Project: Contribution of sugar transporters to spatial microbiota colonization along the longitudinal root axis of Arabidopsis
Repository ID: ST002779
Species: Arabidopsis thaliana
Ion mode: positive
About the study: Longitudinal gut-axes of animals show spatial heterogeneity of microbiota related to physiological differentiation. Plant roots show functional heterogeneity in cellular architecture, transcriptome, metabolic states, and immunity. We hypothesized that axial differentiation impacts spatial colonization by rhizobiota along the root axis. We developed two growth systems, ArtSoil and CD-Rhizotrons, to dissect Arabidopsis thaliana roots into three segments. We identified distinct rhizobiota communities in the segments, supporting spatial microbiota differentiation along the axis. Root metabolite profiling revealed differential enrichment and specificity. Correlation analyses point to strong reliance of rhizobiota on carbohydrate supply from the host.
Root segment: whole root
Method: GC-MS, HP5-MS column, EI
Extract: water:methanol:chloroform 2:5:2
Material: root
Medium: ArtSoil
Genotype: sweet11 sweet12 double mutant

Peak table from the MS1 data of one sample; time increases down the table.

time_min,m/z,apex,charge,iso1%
7.67,356.0,1.9e3,-,-
7.67,176.0,2.9e3,-,-
7.67,87.0,2.1e3,-,-
7.67,102.0,9.3e3,-,-
7.67,103.0,8.1e3,-,-
7.67,146.1,7.2e3,-,-
7.67,191.1,6.8e3,1,21
7.67,104.0,4.8e3,-,-
7.67,171.0,3.0e3,-,-
7.67,101.0,3.0e3,-,-
7.67,162.1,3.0e3,-,-
7.67,99.0,2.7e3,-,-
7.67,116.0,2.7e3,-,-
7.67,105.0,2.6e3,-,-
7.67,61.0,2.0e3,-,-
7.67,71.0,1.7e3,-,-
7.68,86.0,6.5e3,-,-
7.68,119.0,6.0e3,-,-
7.68,100.0,3.4e3,-,-
7.68,114.9,2.1e3,-,-
7.68,88.0,1.9e3,-,-
7.68,189.0,1.5e3,-,-
7.68,237.0,2.8e3,1,28
7.68,227.0,2.6e3,1,20
7.69,253.0,9.8e3,1,16
7.69,225.0,3.7e3,1,18
7.71,139.0,5.8e3,-,-
7.71,140.0,2.0e3,-,-
7.71,126.0,9.2e3,-,-
7.71,188.0,2.2e3,-,-
7.71,216.1,2.2e3,-,-
7.72,117.0,3.1e3,-,-
7.73,128.0,2.0e3,-,-
7.73,71.0,1.8e3,-,-
7.73,85.0,1.5e3,-,-
7.78,145.0,1.7e3,-,-
7.78,143.0,2.8e3,-,-
7.79,117.0,3.6e3,-,-
7.79,201.1,2.9e3,1,17
7.79,176.0,2.8e3,-,-
7.80,181.0,6.3e3,1,15
7.80,82.0,1.9e3,-,-
7.81,112.0,8.8e3,1,10
7.81,70.0,3.2e3,-,-
7.82,169.0,3.2e3,1,21
7.86,89.0,2.2e3,-,-
7.86,131.0,1.1e4,-,-
7.86,216.1,1.8e3,-,-
7.92,86.0,2.0e3,-,-
7.92,71.0,1.7e3,-,-
7.92,120.0,1.5e3,-,-
7.92,72.1,1.1e4,-,-
7.92,91.0,5.9e3,-,-
7.92,118.0,5.8e3,-,-
7.92,63.0,3.3e3,-,-
7.92,109.0,2.1e3,-,-
7.92,195.0,2.0e3,1,17
7.92,81.0,1.6e3,-,-
7.92,285.1,1.0e4,1,16
7.92,116.0,4.6e3,-,-
7.92,108.0,3.7e3,-,-
7.92,143.0,3.4e3,-,-
7.92,88.0,3.0e3,-,-
7.92,61.0,2.0e3,-,-
7.92,198.0,2.0e3,-,-
7.92,231.9,1.7e3,-,-
7.92,200.0,1.6e3,-,-
7.93,97.0,1.6e3,-,-
7.93,108.9,1.6e3,-,-
7.93,215.1,9.3e3,1,17
7.93,132.0,5.2e3,-,-
7.93,83.0,3.0e3,-,-
7.93,145.0,1.6e3,-,-
7.96,207.0,1.3e4,1,25
7.96,265.0,1.1e4,1,27
7.96,117.0,1.1e4,-,-
7.96,249.0,6.7e3,1,28
7.96,191.0,4.5e3,1,17
7.96,250.9,2.4e3,-,-
7.96,192.9,1.8e3,-,-
7.96,205.0,1.7e3,-,-
7.96,189.0,1.5e3,1,24
7.97,156.0,7.8e3,1,19
7.99,100.0,4.9e3,-,-
7.99,246.1,1.5e3,-,-
7.99,128.0,2.0e3,-,-
8.03,169.0,1.3e4,-,-
8.03,138.9,1.5e3,-,-
8.03,193.1,4.9e3,1,21
8.03,170.0,4.4e3,-,-
8.04,87.0,1.7e3,-,-
8.07,191.0,1.8e3,-,-
8.07,221.0,2.7e3,1,25
8.07,169.0,1.4e4,1,13
8.08,97.0,1.5e3,-,-
8.09,227.1,6.3e3,1,20
8.09,217.0,2.8e3,1,24
8.10,255.0,5.1e3,1,21
8.10,133.0,4.2e3,-,-
8.10,270.0,2.3e3,1,18
8.10,243.0,1.6e3,-,-
8.14,379.1,3.6e3,1,20
8.14,322.0,2.4e3,1,18
8.15,180.0,5.3e3,-,-
8.16,265.0,1.1e4,1,27
8.16,248.9,6.9e3,1,25
8.16,133.0,5.1e3,-,-
8.16,117.0,4.3e3,-,-
8.16,267.0,3.8e3,1,18
8.16,132.0,2.9e3,-,-
8.16,250.9,2.7e3,1,26
8.16,193.0,2.2e3,1,24
8.16,205.0,1.9e3,-,-
8.16,71.0,1.7e3,-,-
8.17,74.0,7.3e3,-,-
8.17,100.0,4.0e3,-,-
8.17,204.1,2.6e3,-,-
8.17,64.0,1.8e3,-,-
8.17,353.1,1.6e3,1,32
8.17,99.0,9.7e3,-,-
8.17,87.0,3.8e3,-,-
8.17,115.0,1.7e3,-,-
8.17,157.0,1.6e3,-,-
8.17,101.0,1.5e3,-,-
8.17,186.0,2.8e3,1,22
8.19,174.0,1.9e3,-,-
8.20,158.0,1.5e3,-,-
8.20,85.0,1.8e3,-,-
8.21,209.0,2.0e3,-,-
8.21,96.0,1.7e3,-,-
8.22,221.1,7.6e3,1,21
8.25,144.0,1.7e3,-,-
8.26,248.0,4.0e3,1,17
8.27,103.0,9.4e3,1,15
8.27,101.0,7.2e3,1,15
8.27,66.0,7.0e3,-,-
8.27,191.1,4.7e3,1,20
8.27,88.0,3.5e3,-,-
8.27,145.0,2.4e3,-,-
8.27,61.0,1.8e3,-,-
8.28,180.0,5.6e3,-,-
8.28,106.0,3.2e3,-,-
8.28,115.0,2.4e3,-,-
8.28,205.1,2.0e3,-,-
8.28,66.8,1.7e3,-,-
8.28,100.0,4.5e3,-,-
8.28,89.0,2.9e3,-,-
8.28,95.0,2.0e3,-,-
8.32,89.4,2.0e3,-,-
8.32,194.0,5.9e3,-,-
8.32,136.0,5.0e3,-,-
8.32,228.0,2.5e3,-,-
8.32,137.0,1.7e3,-,-
8.32,195.0,1.7e3,-,-
8.32,193.0,1.5e3,-,-
8.33,110.0,1.4e4,1,5
8.33,336.0,8.1e3,1,20
8.33,242.0,1.9e3,-,-
8.33,227.0,1.8e3,-,-
8.33,241.0,3.7e3,-,-
8.33,211.0,1.8e3,1,25
8.36,117.0,4.4e3,-,-
8.36,144.0,1.9e3,-,-
8.37,217.1,3.8e3,1,21
8.41,209.0,1.5e3,-,-
8.42,175.1,5.3e3,1,22
8.42,190.1,1.7e3,-,-
8.44,113.0,2.0e3,-,-
8.44,100.0,2.4e3,-,-
8.44,116.0,9.4e3,-,-
8.45,146.0,2.2e3,-,-
8.45,144.0,1.8e3,-,-
8.45,132.1,1.2e4,-,-
8.46,129.0,7.6e3,-,-
8.46,145.0,3.7e3,-,-
8.46,67.0,2.7e3,-,-
8.46,61.0,2.0e3,-,-
8.46,157.0,1.8e3,-,-
8.48,228.0,8.8e3,-,-
8.48,229.0,5.7e3,-,-
8.48,352.1,2.3e3,1,39
8.48,191.0,1.7e3,-,-
8.48,207.0,6.6e3,1,21
8.48,314.0,5.2e3,1,30
8.48,406.1,4.3e3,1,38
8.48,230.0,1.9e3,-,-
8.48,87.9,1.6e3,-,-
8.49,70.1,3.5e3,-,-
8.49,98.0,2.9e3,-,-
8.49,125.0,2.2e3,-,-
8.49,211.1,2.6e3,-,-
8.50,171.1,4.2e3,1,15
8.50,115.0,1.8e3,-,-
8.52,186.0,2.6e3,1,17
8.57,133.0,1.0e4,-,-
8.57,114.0,3.8e3,-,-
8.57,146.1,2.3e3,-,-
8.57,88.0,1.8e3,-,-
8.57,262.1,8.3e3,1,28
8.57,117.0,4.2e3,-,-
8.57,172.0,3.8e3,-,-
8.57,87.0,3.2e3,-,-
8.57,115.0,1.9e3,-,-
8.57,158.0,1.6e3,-,-
8.57,88.9,1.6e3,-,-
8.57,188.0,2.4e3,-,-
8.57,116.0,1.8e3,-,-
8.57,144.0,1.7e3,-,-
8.57,259.0,4.9e3,1,21
8.57,128.1,2.5e3,-,-
8.57,189.0,2.4e3,-,-
8.58,180.0,2.7e3,-,-
8.58,182.0,2.0e3,-,-
8.61,201.1,2.3e3,-,-
8.62,158.1,1.4e4,1,19
8.64,173.1,5.8e3,-,-
8.64,156.0,4.3e3,-,-
8.64,128.1,4.1e3,-,-
8.65,126.0,6.4e3,-,-
8.65,97.0,1.9e3,-,-
8.65,82.0,1.6e3,-,-
8.65,87.0,1.4e4,-,-
8.65,129.1,1.3e4,-,-
8.65,101.0,6.9e3,-,-
8.65,293.1,4.5e3,-,-
8.65,84.1,3.9e3,-,-
8.65,88.0,3.0e3,-,-
8.65,98.0,1.7e3,-,-
8.65,174.0,1.6e3,-,-
8.65,203.0,1.3e4,-,-
8.65,61.0,1.3e4,1,8
8.65,116.0,1.2e4,-,-
8.65,104.0,1.0e4,-,-
8.65,71.1,1.0e4,-,-
8.65,85.1,9.8e3,-,-
8.65,217.1,6.9e3,-,-
8.65,373.1,6.7e3,1,33
8.65,106.0,4.0e3,-,-
8.65,159.0,3.1e3,-,-
8.65,96.0,2.8e3,-,-
8.65,295.1,2.1e3,-,-
8.65,184.9,1.6e3,-,-
8.65,294.1,1.6e3,-,-
8.66,197.0,1.2e4,1,15
8.66,107.0,1.1e4,1,16
8.66,178.0,1.1e4,-,-
8.66,89.0,1.0e4,-,-
8.66,239.0,9.8e3,1,24
8.66,145.0,9.5e3,-,-
8.66,120.0,8.8e3,-,-
8.66,175.0,8.1e3,-,-
8.66,70.0,6.6e3,-,-
8.66,176.0,6.2e3,-,-
8.66,297.1,5.8e3,-,-
8.66,287.0,5.4e3,1,12
8.66,91.0,5.3e3,-,-
8.66,102.0,4.9e3,-,-
8.66,113.0,4.9e3,-,-
8.66,139.0,4.6e3,-,-
8.66,89.8,4.2e3,-,-
8.66,387.1,3.8e3,-,-
8.66,237.0,3.5e3,-,-
8.66,241.0,3.3e3,1,20
8.66,143.0,2.7e3,-,-
8.66,93.0,2.4e3,-,-
8.66,99.0,2.3e3,-,-
8.66,86.0,1.9e3,-,-
8.66,388.1,1.7e3,-,-
8.66,112.0,1.6e3,-,-
8.66,162.0,1.6e3,-,-
8.66,311.0,1.5e3,-,-
8.66,161.0,6.4e3,-,-
8.66,252.0,2.3e3,-,-
8.66,83.0,2.2e3,-,-
8.66,359.0,1.7e3,1,34
8.66,238.0,1.6e3,-,-
8.66,215.0,1.5e3,1,24
8.67,111.0,1.5e3,-,-
8.70,238.0,2.8e3,-,-
8.70,224.1,3.9e3,-,-
8.70,254.0,3.3e3,-,-
8.70,217.0,2.1e3,-,-
8.70,175.0,4.3e3,-,-
8.70,247.0,2.1e3,1,26
8.71,146.1,1.2e4,-,-
8.71,144.1,4.0e3,-,-
8.73,131.0,1.2e4,-,-
8.73,129.0,6.1e3,-,-
8.73,116.0,3.3e3,-,-
8.73,229.0,2.7e3,1,26
8.73,157.0,1.6e3,-,-
8.73,173.1,1.1e4,1,17
8.73,110.0,5.2e3,-,-
8.73,101.0,4.7e3,-,-
8.73,406.0,2.0e3,1,25
8.73,172.0,1.8e3,-,-
8.73,279.0,1.5e3,-,-
8.75,171.0,7.9e3,-,-
8.75,181.0,7.3e3,1,14
8.75,163.0,2.7e3,1,15
8.75,136.9,2.1e3,-,-
8.76,155.0,5.4e3,-,-
8.76,143.0,1.9e3,-,-
8.78,211.1,5.0e3,1,19
8.78,83.1,2.0e3,-,-
8.78,265.0,1.7e3,1,29
8.78,68.0,2.6e3,-,-
8.78,280.1,1.8e3,-,-
8.79,185.0,1.5e3,-,-
8.80,341.0,4.8e3,1,35
8.80,429.1,2.7e3,-,-
8.81,231.0,4.5e3,1,19
8.83,180.0,9.2e3,1,19
8.83,136.0,5.0e3,1,18
8.83,106.0,3.7e3,-,-
8.85,173.0,1.5e3,-,-
8.86,129.0,1.7e3,-,-
8.86,117.1,7.3e3,-,-
8.86,146.1,3.9e3,-,-
8.86,218.0,2.8e3,-,-
8.86,132.0,2.2e3,-,-
8.87,158.1,1.3e4,1,16
8.87,219.1,3.8e3,-,-
8.87,100.0,3.0e3,-,-
8.89,102.0,6.0e3,-,-
8.89,115.0,2.4e3,-,-
8.91,143.0,2.0e3,-,-
8.91,142.1,8.9e3,-,-
8.93,341.0,3.9e3,1,27
8.93,429.0,2.0e3,1,46
8.93,156.1,3.1e3,-,-
9.00,203.0,1.7e3,-,-
9.00,117.0,1.3e4,-,-
9.00,132.0,6.7e3,-,-
9.00,68.0,4.1e3,-,-
9.00,163.0,2.6e3,-,-
9.00,146.0,1.7e3,-,-
9.01,256.0,1.2e4,1,18
9.01,162.0,1.0e4,-,-
9.01,118.0,4.4e3,-,-
9.01,145.0,4.0e3,-,-
9.01,199.0,2.8e3,1,20
9.01,84.0,2.4e3,-,-
9.01,212.0,2.2e3,1,21
9.01,180.9,1.8e3,-,-
9.02,86.0,5.5e3,-,-
9.02,100.0,3.3e3,-,-
9.02,276.1,4.3e3,1,19
9.02,101.0,1.5e3,-,-
9.03,248.1,1.2e4,-,-
9.03,249.0,4.2e3,-,-
9.03,172.0,1.1e4,-,-
9.03,133.0,7.0e3,-,-
9.03,129.0,6.9e3,-,-
9.03,173.1,6.5e3,-,-
9.03,116.0,4.7e3,-,-
9.03,61.0,2.3e3,-,-
9.03,113.0,2.1e3,-,-
9.03,262.0,2.0e3,-,-
9.03,114.9,1.8e3,-,-
9.04,218.1,3.9e3,-,-
9.04,143.0,1.6e3,-,-
9.04,183.0,4.4e3,-,-
9.04,108.9,1.6e3,-,-
9.04,156.0,2.3e3,-,-
9.05,217.1,1.7e3,-,-
9.08,98.0,2.0e3,-,-
9.09,207.0,7.7e3,-,-
9.09,310.9,2.6e3,1,31
9.09,191.0,2.5e3,-,-
9.09,250.9,2.4e3,-,-
9.09,266.9,2.3e3,-,-
9.09,345.0,2.3e3,1,27
9.09,208.0,2.1e3,-,-
9.09,192.9,1.9e3,1,24
9.09,413.1,1.8e3,1,42
9.09,209.0,1.8e3,1,25
9.11,116.0,4.7e3,-,-
9.11,115.0,2.2e3,-,-
9.11,144.0,1.7e3,-,-
9.11,240.0,2.4e3,1,26
9.11,281.0,1.8e3,-,-
9.14,113.0,2.7e3,-,-
9.14,203.1,1.8e3,-,-
9.14,85.0,1.6e3,-,-
9.14,131.1,1.1e4,-,-
9.14,83.0,1.9e3,-,-
9.14,185.0,1.9e3,-,-
9.14,254.1,3.2e3,1,29
9.14,71.1,2.0e3,-,-
9.15,180.0,6.3e3,-,-
9.15,136.0,2.4e3,-,-
9.15,181.0,1.6e3,-,-
9.19,196.0,2.1e3,-,-
9.21,341.0,2.7e3,-,-
9.22,183.0,3.3e3,-,-
9.25,281.0,2.0e3,1,27
9.25,115.0,2.6e3,-,-
9.26,129.0,1.9e3,-,-
9.26,179.0,1.5e3,-,-
